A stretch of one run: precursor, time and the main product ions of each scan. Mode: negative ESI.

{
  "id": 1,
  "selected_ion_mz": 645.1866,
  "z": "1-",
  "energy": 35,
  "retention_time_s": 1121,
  "msms": [[381.2677, 21], [421.1287, 32], [423.2043, 17], [435.1042, 39], [453.1699, 172], [481.2369, 18], [505.1890, 17], [513.1237, 415], [516.9689, 14], [525.1641, 28], [535.1379, 16], [549.1954, 18], [553.4175, 26], [567.2311, 331], [581.0455, 16], [585.3128, 999], [603.3493, 109], [613.2439, 67]]
}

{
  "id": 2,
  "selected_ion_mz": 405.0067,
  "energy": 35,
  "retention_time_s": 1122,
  "msms": [[175.0537, 167], [191.0426, 336], [228.9753, 108], [230.8192, 28], [245.0640, 37], [246.9553, 94], [270.9752, 26], [285.0045, 18], [301.0160, 35], [302.9903, 143], [312.9995, 74], [341.0052, 33], [343.0035, 71], [344.9608, 999], [360.4406, 23], [361.0873, 21], [374.9820, 58], [386.9037, 67]]
}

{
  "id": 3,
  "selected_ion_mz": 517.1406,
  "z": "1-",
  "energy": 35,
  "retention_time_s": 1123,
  "msms": [[175.0126, 999], [191.1057, 58], [268.9112, 53], [295.0006, 33], [327.0359, 35], [340.9310, 160], [343.0765, 52], [344.7355, 68], [386.9982, 37], [388.0369, 79], [412.9061, 90], [416.8217, 63], [419.1652, 32], [425.2026, 38], [431.1243, 29], [457.0424, 82], [487.2422, 87], [499.1595, 81]]
}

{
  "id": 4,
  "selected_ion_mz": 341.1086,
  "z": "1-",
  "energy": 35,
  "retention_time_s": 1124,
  "msms": [[112.9636, 143], [118.8527, 146], [124.9969, 20], [130.9554, 68], [142.9728, 204], [148.9489, 43], [160.9885, 238], [173.0215, 31], [178.8980, 999], [205.0388, 15], [236.9109, 23], [269.0341, 18], [280.7353, 34], [295.1681, 96], [296.9716, 41], [310.9998, 18], [312.9730, 36], [323.1484, 45]]
}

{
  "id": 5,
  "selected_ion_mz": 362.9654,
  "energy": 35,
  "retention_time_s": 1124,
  "msms": [[191.0897, 56], [247.0251, 33], [255.1201, 35], [289.0031, 19], [289.9567, 24], [300.9935, 12], [302.9542, 999], [319.0058, 24], [344.9317, 46]]
}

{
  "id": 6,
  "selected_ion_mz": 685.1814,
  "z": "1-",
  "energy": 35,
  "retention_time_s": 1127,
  "msms": [[217.0228, 16], [303.1572, 16], [321.1199, 78], [345.0751, 40], [362.9201, 18], [521.1544, 145], [537.3173, 17], [538.5184, 15], [539.2043, 98], [581.1305, 175], [625.2339, 201], [643.3536, 12], [667.0948, 999], [667.8110, 11]]
}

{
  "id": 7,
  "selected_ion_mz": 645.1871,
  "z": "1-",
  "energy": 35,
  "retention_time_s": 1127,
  "msms": [[321.1727, 32], [421.1013, 12], [435.0762, 51], [453.2761, 105], [471.4119, 14], [481.1299, 18], [495.1841, 12], [507.2259, 14], [513.2009, 380], [525.2859, 20], [535.0704, 33], [540.8757, 12], [555.5372, 15], [567.2499, 201], [581.2168, 13], [585.2437, 999], [603.2400, 47], [613.0679, 18]]
}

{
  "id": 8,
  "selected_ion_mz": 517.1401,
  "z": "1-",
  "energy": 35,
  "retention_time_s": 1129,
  "msms": [[174.9009, 999], [337.1043, 34], [341.1951, 134], [381.9191, 42], [388.0628, 25], [389.0238, 33], [413.2908, 17], [444.9658, 72], [457.0850, 20], [459.0184, 27], [471.0981, 17], [474.5273, 31], [475.1454, 23], [482.4697, 40], [486.9904, 53], [498.9195, 29]]
}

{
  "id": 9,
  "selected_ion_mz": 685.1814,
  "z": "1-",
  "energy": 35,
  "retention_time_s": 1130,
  "msms": [[217.0696, 16], [285.0242, 11], [303.0642, 60], [321.0927, 90], [342.9700, 16], [345.0743, 48], [363.1364, 26], [423.0229, 11], [436.9858, 19], [521.1854, 144], [537.9919, 14], [539.0309, 112], [581.2801, 107], [625.2322, 180], [667.1776, 999]]
}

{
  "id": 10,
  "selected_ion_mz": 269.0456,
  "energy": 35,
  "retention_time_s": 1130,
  "msms": [[120.8959, 32], [133.0492, 194], [149.0831, 311], [150.9960, 145], [158.9058, 28], [168.9125, 28], [181.0493, 60], [183.1170, 125], [197.1409, 87], [198.9764, 30], [201.0996, 205], [202.1626, 24], [223.0006, 517], [225.0305, 999], [226.0781, 88], [227.0419, 166], [241.2028, 41], [251.2479, 49]]
}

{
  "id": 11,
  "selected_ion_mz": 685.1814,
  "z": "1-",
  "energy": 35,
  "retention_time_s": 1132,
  "msms": [[217.0102, 17], [303.2200, 63], [321.0982, 82], [343.0020, 17], [345.1136, 82], [363.0380, 25], [372.0757, 10], [436.8871, 11], [492.8027, 13], [509.0016, 23], [521.2214, 188], [539.2370, 42], [581.2562, 224], [625.1475, 198], [666.4497, 19], [667.1728, 999]]
}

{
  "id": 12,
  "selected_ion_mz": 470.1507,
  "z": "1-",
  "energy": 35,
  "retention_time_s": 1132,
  "msms": [[178.9068, 24], [289.9162, 19], [341.1975, 999], [452.0009, 33]]
}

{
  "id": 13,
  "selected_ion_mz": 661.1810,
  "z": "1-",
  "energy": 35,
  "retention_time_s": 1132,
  "msms": [[279.0021, 24], [317.2068, 55], [381.2416, 28], [411.1549, 60], [435.2327, 81], [453.2142, 87], [471.2269, 708], [495.4800, 46], [513.1127, 230], [567.1509, 86], [569.5007, 24], [585.2428, 309], [601.2252, 100], [617.3154, 27], [619.2003, 124], [629.1422, 999], [630.1442, 25], [643.1660, 192]]
}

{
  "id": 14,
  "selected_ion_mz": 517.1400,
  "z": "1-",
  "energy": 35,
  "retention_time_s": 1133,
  "msms": [[175.0498, 999], [236.0977, 90], [282.1683, 52], [322.9681, 63], [325.9659, 99], [341.9309, 362], [388.8956, 392], [419.9928, 100], [457.9372, 409], [474.0089, 80], [500.3438, 149]]
}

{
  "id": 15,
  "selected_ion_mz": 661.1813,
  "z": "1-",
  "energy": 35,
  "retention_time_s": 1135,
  "msms": [[317.0572, 29], [361.0082, 30], [411.2764, 59], [421.2932, 23], [453.1837, 61], [463.0975, 22], [471.1429, 695], [484.9181, 21], [495.0875, 56], [507.3111, 32], [513.1871, 193], [525.3664, 27], [567.3735, 194], [585.2249, 384], [601.2201, 151], [619.2964, 152], [629.3122, 999], [643.2006, 276]]
}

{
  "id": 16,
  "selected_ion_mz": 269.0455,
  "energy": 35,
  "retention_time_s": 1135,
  "msms": [[106.9544, 28], [133.0003, 189], [149.0097, 293], [151.1015, 162], [159.1163, 100], [181.0528, 73], [183.0448, 163], [185.1327, 24], [195.9668, 27], [197.1381, 89], [201.0809, 267], [212.9872, 25], [223.0353, 456], [225.0775, 999], [226.0744, 101], [227.1574, 142], [241.0294, 35], [251.1480, 73]]
}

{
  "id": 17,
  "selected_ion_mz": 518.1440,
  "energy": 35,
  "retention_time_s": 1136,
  "msms": [[160.9135, 50], [174.9595, 999], [175.9674, 902], [241.9351, 118], [262.0112, 96], [297.3088, 90], [299.0993, 154], [341.9327, 234], [361.9232, 133], [384.1085, 103], [389.1299, 864], [412.1042, 80], [419.9946, 729], [455.0972, 103], [456.9426, 122], [458.2933, 390], [486.3503, 65], [500.0755, 126]]
}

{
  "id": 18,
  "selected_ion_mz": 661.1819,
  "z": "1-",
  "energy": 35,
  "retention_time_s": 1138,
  "msms": [[402.9818, 22], [411.2325, 69], [429.0356, 21], [453.1540, 105], [471.1771, 650], [495.3080, 38], [513.1916, 191], [525.4008, 28], [541.1761, 26], [549.1315, 40], [567.2247, 118], [569.3438, 24], [585.3448, 362], [601.1837, 84], [611.1403, 21], [619.3536, 133], [629.1705, 999], [643.1938, 255]]
}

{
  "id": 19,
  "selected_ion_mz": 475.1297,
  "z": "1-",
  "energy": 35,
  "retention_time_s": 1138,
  "msms": [[218.2539, 63], [302.9210, 120], [331.2502, 106], [339.1167, 169], [342.4152, 50], [355.3263, 165], [385.2082, 276], [385.9737, 240], [411.2614, 92], [413.2577, 292], [414.9013, 336], [429.3724, 55], [431.1822, 101], [445.4350, 77], [455.1430, 67], [456.3948, 195], [457.0888, 999], [458.0642, 64]]
}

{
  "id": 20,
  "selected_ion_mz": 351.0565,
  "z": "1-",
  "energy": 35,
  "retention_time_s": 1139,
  "msms": [[174.9274, 999], [189.1670, 155], [209.0113, 39], [221.0471, 60], [246.9858, 109], [261.1010, 104], [266.9631, 53], [290.2552, 73], [304.9398, 72], [307.0283, 349], [334.2283, 125]]
}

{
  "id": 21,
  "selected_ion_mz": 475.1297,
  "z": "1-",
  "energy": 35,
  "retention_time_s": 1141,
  "msms": [[174.8089, 59], [255.1172, 59], [294.0774, 81], [299.0899, 103], [303.3308, 87], [319.0311, 61], [326.3252, 64], [327.1964, 127], [341.3865, 211], [344.9315, 118], [377.2806, 110], [385.1330, 164], [395.4277, 100], [414.9992, 72], [429.0973, 152], [431.2916, 106], [456.2085, 63], [457.2917, 999]]
}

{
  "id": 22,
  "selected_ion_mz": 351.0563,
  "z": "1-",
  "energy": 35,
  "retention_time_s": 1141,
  "msms": [[115.0433, 82], [142.9494, 134], [175.0295, 999], [191.2081, 94], [209.1692, 82], [236.9654, 223], [245.9792, 65], [260.9588, 85], [265.0463, 56], [279.0494, 63], [288.1423, 76], [291.1617, 179], [294.1352, 120], [305.1240, 380], [306.9615, 202], [309.1596, 69], [333.1870, 441], [334.3906, 229]]
}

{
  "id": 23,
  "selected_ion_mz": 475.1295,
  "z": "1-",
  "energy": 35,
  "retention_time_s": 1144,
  "msms": [[133.1087, 441], [169.0487, 388], [175.0929, 203], [257.0601, 174], [261.0639, 167], [285.0441, 121], [298.9216, 152], [301.0148, 185], [306.1545, 131], [341.2739, 415], [346.9951, 174], [368.9826, 114], [370.8407, 229], [373.0521, 161], [377.1120, 184], [385.0560, 560], [457.0882, 999], [459.5578, 96]]
}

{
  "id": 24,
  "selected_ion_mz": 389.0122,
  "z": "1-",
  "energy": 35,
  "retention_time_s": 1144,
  "msms": [[114.9196, 13], [175.0279, 999], [191.0328, 50], [212.9668, 29], [319.0314, 14], [342.3288, 46], [343.1831, 153], [345.1257, 12]]
}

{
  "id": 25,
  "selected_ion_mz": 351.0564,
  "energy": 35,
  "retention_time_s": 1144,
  "msms": [[114.9411, 46], [175.1046, 999], [233.7624, 94], [260.9455, 42], [279.0966, 192], [288.9791, 121], [291.2363, 114], [305.1153, 182], [307.0231, 450], [308.2963, 238], [333.4009, 34], [335.1079, 54]]
}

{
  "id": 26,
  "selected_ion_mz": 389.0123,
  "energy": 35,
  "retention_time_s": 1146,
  "msms": [[115.0398, 37], [174.9544, 999], [191.0269, 27], [213.0707, 25], [329.0378, 12], [341.2178, 15], [342.1572, 69], [343.1611, 154], [370.9897, 32]]
}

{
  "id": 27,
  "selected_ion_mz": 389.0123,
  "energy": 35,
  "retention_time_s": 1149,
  "msms": [[114.9621, 18], [175.0957, 999], [191.1348, 34], [212.9999, 52], [283.0901, 12], [341.1781, 41], [342.1974, 154], [343.2534, 218], [359.1393, 12]]
}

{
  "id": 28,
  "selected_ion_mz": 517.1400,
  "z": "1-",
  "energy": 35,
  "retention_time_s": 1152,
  "msms": [[175.0889, 999], [191.0514, 41], [261.0594, 25], [265.1052, 30], [293.1835, 46], [341.1682, 87], [341.9497, 21], [343.2164, 23], [384.9470, 21], [387.1570, 85], [454.1002, 56], [455.1105, 97], [470.7351, 95], [473.0812, 72], [487.0247, 57], [499.0352, 25]]
}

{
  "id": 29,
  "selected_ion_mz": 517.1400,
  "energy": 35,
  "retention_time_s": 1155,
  "msms": [[174.9707, 999], [245.0757, 71], [293.1139, 51], [337.2377, 78], [341.0376, 60], [343.2156, 156], [371.0208, 19], [383.2078, 19], [388.9521, 21], [394.3514, 92], [445.3401, 46], [481.3723, 20]]
}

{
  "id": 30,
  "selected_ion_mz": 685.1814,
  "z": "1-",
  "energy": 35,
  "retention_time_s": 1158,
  "msms": [[302.9715, 42], [320.9608, 44], [342.8241, 24], [344.9210, 88], [363.0392, 29], [479.2997, 24], [521.2427, 214], [539.1440, 41], [581.1810, 220], [625.2024, 220], [667.1608, 999]]
}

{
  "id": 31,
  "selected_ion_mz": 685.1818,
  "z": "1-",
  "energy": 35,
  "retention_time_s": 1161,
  "msms": [[217.0575, 24], [303.1570, 48], [321.0644, 35], [342.9349, 25], [345.1010, 31], [362.9241, 42], [437.1998, 14], [479.1432, 31], [521.0938, 248], [539.1501, 101], [581.1453, 136], [625.2663, 260], [667.1817, 999]]
}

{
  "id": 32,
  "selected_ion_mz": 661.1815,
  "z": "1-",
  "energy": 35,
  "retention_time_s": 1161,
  "msms": [[317.2309, 41], [375.2817, 21], [411.1682, 75], [435.1758, 40], [453.4688, 46], [471.1655, 747], [495.2035, 67], [513.2728, 156], [534.9437, 18], [543.1636, 20], [567.2975, 192], [585.3133, 497], [587.2929, 43], [601.0864, 135], [611.3281, 32], [619.2004, 125], [629.1945, 999], [643.0618, 331]]
}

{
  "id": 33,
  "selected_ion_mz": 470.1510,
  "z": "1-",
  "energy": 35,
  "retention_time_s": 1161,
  "msms": [[179.1194, 19], [289.0684, 10], [341.1809, 999], [372.1378, 29], [385.9127, 14], [397.9073, 35], [407.9892, 36], [415.9189, 41], [433.9910, 22], [439.0883, 12]]
}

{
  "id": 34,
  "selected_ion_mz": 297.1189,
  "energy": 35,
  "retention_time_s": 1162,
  "msms": [[101.0505, 193], [112.9091, 189], [117.0279, 25], [118.9553, 133], [125.0275, 18], [130.9070, 53], [135.0435, 999], [143.0565, 86], [160.9587, 244], [179.0116, 274], [199.1391, 22], [209.0138, 14], [225.1823, 25], [251.1140, 97], [253.1202, 106], [269.1477, 36], [279.1456, 48], [282.1650, 29]]
}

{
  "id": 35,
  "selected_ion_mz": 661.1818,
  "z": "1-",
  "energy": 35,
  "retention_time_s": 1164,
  "msms": [[320.7687, 37], [393.0259, 19], [411.0691, 16], [453.2897, 43], [471.2437, 613], [481.0527, 36], [495.2036, 53], [513.2979, 196], [525.1629, 25], [527.2674, 24], [567.3091, 180], [585.2879, 335], [601.1932, 71], [611.3858, 26], [617.1403, 26], [619.2343, 186], [629.2336, 999], [643.2191, 287]]
}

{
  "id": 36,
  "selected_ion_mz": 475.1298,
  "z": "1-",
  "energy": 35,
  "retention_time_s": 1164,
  "msms": [[204.9900, 329], [254.8812, 148], [283.1172, 194], [298.8777, 999], [302.9147, 225], [309.9785, 344], [340.7954, 280], [348.1281, 237], [354.2339, 229], [359.2064, 251], [377.2417, 526], [379.1145, 363], [383.0055, 136], [385.1665, 424], [412.9925, 162], [443.8022, 291], [457.1974, 668], [458.2114, 168]]
}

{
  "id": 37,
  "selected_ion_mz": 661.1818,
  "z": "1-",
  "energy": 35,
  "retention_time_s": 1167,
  "msms": [[395.1138, 27], [420.9498, 22], [429.1827, 24], [435.0303, 27], [463.2058, 37], [471.1483, 498], [495.2881, 70], [513.1071, 309], [567.1854, 202], [585.2522, 509], [587.3356, 22], [601.1389, 84], [611.3124, 34], [614.8475, 27], [616.9859, 24], [619.1956, 77], [629.3182, 999], [643.2439, 258]]
}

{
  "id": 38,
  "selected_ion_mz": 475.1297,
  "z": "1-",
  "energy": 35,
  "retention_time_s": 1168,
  "msms": [[132.9046, 223], [175.1252, 207], [247.1385, 191], [272.1030, 158], [281.3516, 471], [307.0316, 423], [324.7550, 125], [339.0151, 191], [345.0192, 191], [346.0013, 456], [346.7644, 158], [370.8743, 191], [377.1140, 152], [391.2761, 233], [428.3445, 406], [429.4641, 438], [457.0643, 999]]
}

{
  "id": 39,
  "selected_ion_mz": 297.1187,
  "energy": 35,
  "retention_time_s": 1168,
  "msms": [[88.9628, 58], [99.0264, 24], [101.0292, 196], [113.0089, 190], [118.9942, 73], [134.9968, 999], [143.0887, 114], [148.9202, 23], [161.0389, 268], [178.8244, 326], [212.8432, 35], [225.0417, 45], [237.0454, 23], [251.0229, 154], [253.2016, 74], [263.0627, 24], [269.2064, 34], [279.2156, 39]]
}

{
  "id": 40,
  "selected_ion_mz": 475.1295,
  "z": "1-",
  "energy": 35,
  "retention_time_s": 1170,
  "msms": [[203.1692, 124], [253.0055, 178], [262.8973, 115], [268.9692, 97], [300.9072, 512], [312.8980, 519], [334.8779, 275], [341.1539, 239], [346.0379, 221], [359.3427, 85], [385.2621, 544], [390.8000, 330], [397.2211, 433], [398.7225, 219], [429.2649, 70], [435.2827, 424], [457.0279, 999], [457.9295, 115]]
}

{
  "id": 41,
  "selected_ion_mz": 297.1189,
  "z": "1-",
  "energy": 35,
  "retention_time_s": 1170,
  "msms": [[88.9652, 89], [98.9499, 28], [101.0316, 150], [112.9633, 162], [125.0719, 32], [131.0593, 37], [135.0067, 999], [142.9994, 88], [159.0386, 53], [161.0240, 368], [178.9738, 346], [205.0730, 27], [251.1793, 177], [253.0433, 75], [269.0707, 140], [269.9688, 33], [279.0789, 63], [283.1130, 34]]
}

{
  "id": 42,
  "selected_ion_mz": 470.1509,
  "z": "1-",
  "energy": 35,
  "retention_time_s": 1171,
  "msms": [[178.9269, 18], [298.2361, 29], [308.0687, 12], [318.0553, 14], [341.2036, 999], [350.0623, 23], [355.1264, 11], [366.3365, 56], [381.8861, 29], [383.1440, 11], [423.8117, 53], [426.2260, 81], [433.0632, 24], [434.1734, 21], [452.1144, 56]]
}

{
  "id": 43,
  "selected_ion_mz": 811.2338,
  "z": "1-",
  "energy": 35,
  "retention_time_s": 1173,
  "msms": [[353.1409, 999], [382.9969, 510], [473.2098, 845], [681.9333, 846], [746.9227, 790]]
}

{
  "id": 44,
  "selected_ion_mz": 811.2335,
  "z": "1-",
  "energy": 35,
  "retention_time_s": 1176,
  "msms": [[520.3241, 870], [545.0970, 884], [557.2814, 254], [663.6324, 428], [723.8810, 385], [793.5031, 999]]
}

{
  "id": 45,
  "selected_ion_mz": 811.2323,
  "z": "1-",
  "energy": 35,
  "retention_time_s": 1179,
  "msms": [[311.1956, 354], [473.1749, 270], [544.8967, 931], [617.1825, 813], [634.4860, 994], [699.4882, 494], [709.4816, 686], [751.3801, 999]]
}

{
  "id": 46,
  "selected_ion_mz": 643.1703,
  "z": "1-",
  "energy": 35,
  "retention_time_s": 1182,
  "msms": [[217.1218, 11], [302.8665, 93], [321.1650, 70], [479.1810, 193], [497.2365, 111], [539.1879, 338], [625.2070, 999]]
}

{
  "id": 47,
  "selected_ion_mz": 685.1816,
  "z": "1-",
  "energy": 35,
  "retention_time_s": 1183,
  "msms": [[198.9595, 19], [228.2001, 16], [303.1036, 40], [321.0994, 114], [343.0600, 19], [345.0342, 48], [363.0393, 76], [418.9314, 14], [503.4263, 10], [521.1978, 262], [538.9265, 93], [551.3282, 17], [581.0742, 202], [599.0574, 13], [625.1241, 148], [641.2482, 15], [643.3096, 29], [667.2275, 999]]
}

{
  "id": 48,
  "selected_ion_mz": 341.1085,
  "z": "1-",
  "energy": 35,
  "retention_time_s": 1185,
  "msms": [[101.0784, 83], [112.9753, 214], [118.9192, 172], [124.9705, 18], [129.1300, 15], [130.8950, 76], [143.0521, 183], [149.0106, 38], [160.9301, 182], [173.0354, 16], [178.8757, 999], [257.0227, 14], [280.9834, 16], [295.1836, 79], [311.0029, 15], [323.0551, 17]]
}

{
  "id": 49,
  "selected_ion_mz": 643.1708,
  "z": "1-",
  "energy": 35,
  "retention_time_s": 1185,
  "msms": [[217.1239, 11], [302.9460, 82], [321.0050, 55], [344.9025, 11], [437.2897, 17], [479.2437, 291], [497.1274, 97], [539.1682, 253], [625.1616, 999]]
}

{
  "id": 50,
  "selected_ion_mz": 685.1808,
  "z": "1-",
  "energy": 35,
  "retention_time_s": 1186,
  "msms": [[217.0101, 18], [303.0167, 31], [320.9520, 34], [342.9628, 14], [345.1113, 40], [362.6896, 11], [387.0876, 15], [437.3703, 13], [479.3454, 28], [521.0319, 219], [537.2153, 18], [539.0580, 61], [581.1149, 275], [608.8895, 23], [625.1113, 214], [643.2269, 11], [653.2946, 11], [667.0760, 999]]
}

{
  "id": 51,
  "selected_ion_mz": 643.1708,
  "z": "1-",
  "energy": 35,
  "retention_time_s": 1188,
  "msms": [[217.0792, 24], [303.0849, 122], [321.2081, 77], [380.9803, 10], [437.2495, 27], [477.2743, 10], [479.1584, 161], [497.2122, 84], [539.1756, 351], [581.2075, 14], [612.9791, 11], [625.2472, 999]]
}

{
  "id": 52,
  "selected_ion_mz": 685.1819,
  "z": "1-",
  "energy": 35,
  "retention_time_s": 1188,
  "msms": [[217.1631, 14], [285.2295, 14], [303.1192, 57], [321.2036, 53], [342.8811, 25], [345.1455, 68], [363.0654, 45], [387.2780, 10], [437.1194, 15], [521.1019, 124], [539.1275, 49], [581.1478, 171], [625.1941, 167], [643.2847, 11], [667.1920, 999]]
}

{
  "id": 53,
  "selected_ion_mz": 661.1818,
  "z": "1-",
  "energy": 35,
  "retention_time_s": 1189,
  "msms": [[359.0352, 31], [411.1160, 46], [429.4832, 27], [435.3187, 19], [453.2493, 51], [471.1895, 624], [486.8517, 27], [499.3268, 38], [513.3419, 290], [535.4023, 28], [567.3522, 130], [585.2563, 337], [601.3232, 58], [615.1840, 16], [618.8909, 23], [629.2574, 999], [642.6689, 47], [643.3116, 201]]
}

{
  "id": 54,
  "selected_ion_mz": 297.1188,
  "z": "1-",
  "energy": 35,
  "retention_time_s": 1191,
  "msms": [[86.8908, 29], [88.9076, 188], [99.0147, 27], [100.8752, 224], [113.0047, 308], [118.9777, 184], [125.0599, 57], [130.9638, 53], [132.9550, 42], [135.0788, 999], [142.9846, 347], [158.9941, 47], [160.9919, 888], [178.9937, 719], [216.7924, 36], [251.1738, 70], [253.1904, 30], [269.0187, 57]]
}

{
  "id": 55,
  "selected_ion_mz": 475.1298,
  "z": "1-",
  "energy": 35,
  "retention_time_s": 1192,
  "msms": [[149.1635, 112], [175.1829, 65], [214.8437, 119], [278.9208, 168], [321.1040, 162], [323.3333, 102], [343.1261, 185], [344.9709, 125], [359.1180, 188], [372.2441, 108], [385.3574, 999], [392.1272, 145], [412.9788, 71], [414.9004, 106], [427.2900, 71], [429.1221, 419], [431.1894, 215], [457.3349, 490]]
}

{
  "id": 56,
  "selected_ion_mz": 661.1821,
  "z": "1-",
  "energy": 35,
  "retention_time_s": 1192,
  "msms": [[317.1662, 36], [319.2313, 24], [393.2908, 34], [411.1202, 66], [453.2432, 59], [471.1718, 539], [495.0478, 35], [507.3789, 21], [513.3225, 84], [525.4025, 24], [527.2189, 35], [567.2186, 90], [585.1204, 417], [593.2111, 24], [601.4629, 123], [619.4380, 70], [629.2815, 999], [643.2639, 176]]
}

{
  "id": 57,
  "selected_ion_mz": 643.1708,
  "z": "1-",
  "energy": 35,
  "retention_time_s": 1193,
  "msms": [[303.1469, 41], [304.0946, 67], [321.1451, 71], [322.0569, 58], [425.1263, 20], [437.2072, 57], [468.1146, 52], [479.4493, 152], [480.2888, 305], [485.3179, 19], [497.0396, 24], [498.1888, 69], [515.0945, 27], [539.2864, 136], [540.1900, 289], [552.4124, 23], [584.3992, 48], [626.1513, 999]]
}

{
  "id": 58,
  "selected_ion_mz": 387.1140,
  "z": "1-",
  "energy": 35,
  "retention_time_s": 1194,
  "msms": [[153.0320, 12], [225.0322, 35], [341.1829, 999]]
}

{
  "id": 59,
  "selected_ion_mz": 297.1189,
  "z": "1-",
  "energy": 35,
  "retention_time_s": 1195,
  "msms": [[86.9897, 47], [88.9994, 132], [96.9636, 21], [100.9728, 270], [113.0176, 465], [114.9843, 26], [118.9760, 299], [130.9985, 104], [134.9964, 999], [143.0034, 369], [148.8426, 21], [158.9548, 43], [161.0511, 865], [179.0154, 831], [224.8149, 28], [250.8729, 19], [269.0343, 59], [279.0934, 29]]
}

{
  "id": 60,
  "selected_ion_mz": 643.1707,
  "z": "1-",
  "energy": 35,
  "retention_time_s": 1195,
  "msms": [[217.0538, 16], [303.2291, 42], [303.9794, 30], [321.1920, 33], [322.0653, 40], [437.3986, 18], [468.0173, 17], [479.0832, 97], [480.1071, 134], [496.0708, 13], [498.0606, 59], [539.4916, 117], [540.1706, 380], [626.0793, 999]]
}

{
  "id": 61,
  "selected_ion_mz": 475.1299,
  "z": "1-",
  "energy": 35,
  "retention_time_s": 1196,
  "msms": [[191.0342, 82], [225.1705, 83], [283.2801, 166], [298.9615, 92], [341.1191, 270], [359.2461, 88], [385.1184, 218], [391.3211, 152], [395.0632, 101], [400.0188, 131], [413.2641, 82], [414.9276, 144], [423.1328, 188], [429.0524, 999], [431.4566, 304], [432.2133, 221], [456.9019, 101], [459.5196, 267]]
}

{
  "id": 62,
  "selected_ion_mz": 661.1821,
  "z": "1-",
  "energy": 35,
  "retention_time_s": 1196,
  "msms": [[317.0474, 43], [411.1407, 60], [434.7908, 26], [453.1710, 35], [471.2503, 664], [495.2848, 92], [499.3878, 17], [513.2382, 260], [514.8095, 18], [526.9313, 32], [567.2258, 57], [585.2197, 575], [601.2260, 87], [616.8504, 28], [619.3936, 32], [629.2249, 999], [630.1657, 17], [642.9478, 132]]
}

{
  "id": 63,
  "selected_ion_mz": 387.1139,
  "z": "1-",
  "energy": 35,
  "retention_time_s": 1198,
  "msms": [[153.0801, 19], [196.9393, 14], [225.0901, 25], [341.1428, 999]]
}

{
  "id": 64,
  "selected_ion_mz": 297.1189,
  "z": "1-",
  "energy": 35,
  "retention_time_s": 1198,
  "msms": [[88.9854, 275], [96.9716, 39], [99.0451, 34], [101.0178, 249], [102.9068, 38], [112.9366, 401], [114.9891, 30], [119.0441, 266], [125.0805, 52], [131.0484, 92], [135.0262, 999], [143.0463, 320], [148.9274, 56], [158.8042, 51], [161.0561, 757], [178.9453, 816], [251.1622, 25], [253.0016, 33]]
}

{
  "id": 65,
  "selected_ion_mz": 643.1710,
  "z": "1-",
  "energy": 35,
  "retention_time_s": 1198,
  "msms": [[297.2938, 12], [302.9725, 94], [303.9707, 106], [321.0898, 45], [322.1358, 29], [363.0088, 17], [438.1395, 19], [479.0053, 96], [480.2897, 172], [498.1821, 148], [539.2503, 72], [540.1782, 259], [626.1804, 999]]
}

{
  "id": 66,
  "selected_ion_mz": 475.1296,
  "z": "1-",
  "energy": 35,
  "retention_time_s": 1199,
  "msms": [[221.1394, 198], [269.0921, 183], [280.9865, 277], [282.8159, 481], [297.9326, 167], [336.2611, 569], [340.9393, 695], [345.2181, 301], [377.1100, 585], [385.1927, 999], [391.2190, 217], [398.2025, 230], [398.9376, 349], [411.2399, 198], [428.7459, 865], [431.4011, 551], [443.3984, 579], [457.5053, 786]]
}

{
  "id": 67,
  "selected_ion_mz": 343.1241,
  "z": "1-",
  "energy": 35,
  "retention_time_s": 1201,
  "msms": [[175.0641, 10], [178.9997, 15], [297.1859, 999]]
}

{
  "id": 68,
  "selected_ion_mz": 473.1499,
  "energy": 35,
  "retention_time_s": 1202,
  "msms": [[139.1214, 116], [150.9857, 758], [200.9192, 148], [215.0425, 430], [233.0587, 245], [278.8187, 220], [283.1766, 620], [329.0709, 153], [338.9048, 291], [341.1638, 713], [387.0803, 128], [388.9073, 217], [397.2485, 280], [427.1185, 999], [441.1339, 949], [443.1047, 329], [454.9239, 617], [455.5239, 544]]
}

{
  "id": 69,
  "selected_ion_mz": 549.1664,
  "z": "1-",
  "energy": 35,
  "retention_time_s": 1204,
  "msms": [[323.0759, 54], [341.0546, 14], [359.0654, 12], [368.1583, 25], [414.4634, 25], [457.2177, 13], [503.1506, 999], [507.5681, 10], [512.7673, 39]]
}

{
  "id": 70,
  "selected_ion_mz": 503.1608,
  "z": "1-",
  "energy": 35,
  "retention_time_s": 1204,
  "msms": [[149.0237, 12], [161.0418, 122], [178.9969, 193], [221.1944, 70], [232.9698, 12], [275.1183, 61], [281.3468, 13], [321.2155, 11], [323.0569, 65], [334.2919, 29], [341.1903, 999], [365.2395, 39], [377.1828, 17], [383.1620, 25], [414.9035, 11], [417.2409, 38], [459.3836, 12], [484.9427, 27]]
}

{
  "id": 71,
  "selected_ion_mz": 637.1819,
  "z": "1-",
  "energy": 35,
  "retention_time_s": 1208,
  "msms": [[295.0911, 173], [339.2557, 103], [341.3474, 70], [346.9606, 142], [445.0244, 49], [503.2654, 999], [507.1905, 44], [541.0026, 24], [591.0708, 35]]
}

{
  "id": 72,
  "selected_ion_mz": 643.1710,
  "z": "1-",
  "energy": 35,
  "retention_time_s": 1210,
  "msms": [[302.9974, 110], [321.0721, 81], [381.0313, 10], [437.1623, 27], [479.1018, 269], [497.2068, 142], [539.1844, 376], [625.0995, 999]]
}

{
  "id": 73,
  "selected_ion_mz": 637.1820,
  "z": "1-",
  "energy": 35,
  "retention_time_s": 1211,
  "msms": [[294.9541, 51], [355.2683, 80], [391.1860, 41], [431.1437, 56], [503.2913, 999], [547.8430, 123], [553.1893, 130], [591.3738, 130], [618.6459, 487], [619.2613, 31]]
}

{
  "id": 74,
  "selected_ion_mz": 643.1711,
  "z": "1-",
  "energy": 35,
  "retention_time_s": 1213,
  "msms": [[303.1830, 107], [321.1170, 88], [437.1527, 21], [467.4012, 12], [479.2371, 222], [497.1953, 124], [539.2114, 391], [625.1265, 999], [625.7700, 11]]
}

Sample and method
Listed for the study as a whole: Petroselinum crispum, blank sample
Acquired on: LTQ-FT (Thermo Fisher Scientific)
Sample: cultivar: Paramount; treatment: greenhouse grown; tissue: shoot; organism: Petroselinum crispum
Dataset: LC-MS analysis of parsley
Accession: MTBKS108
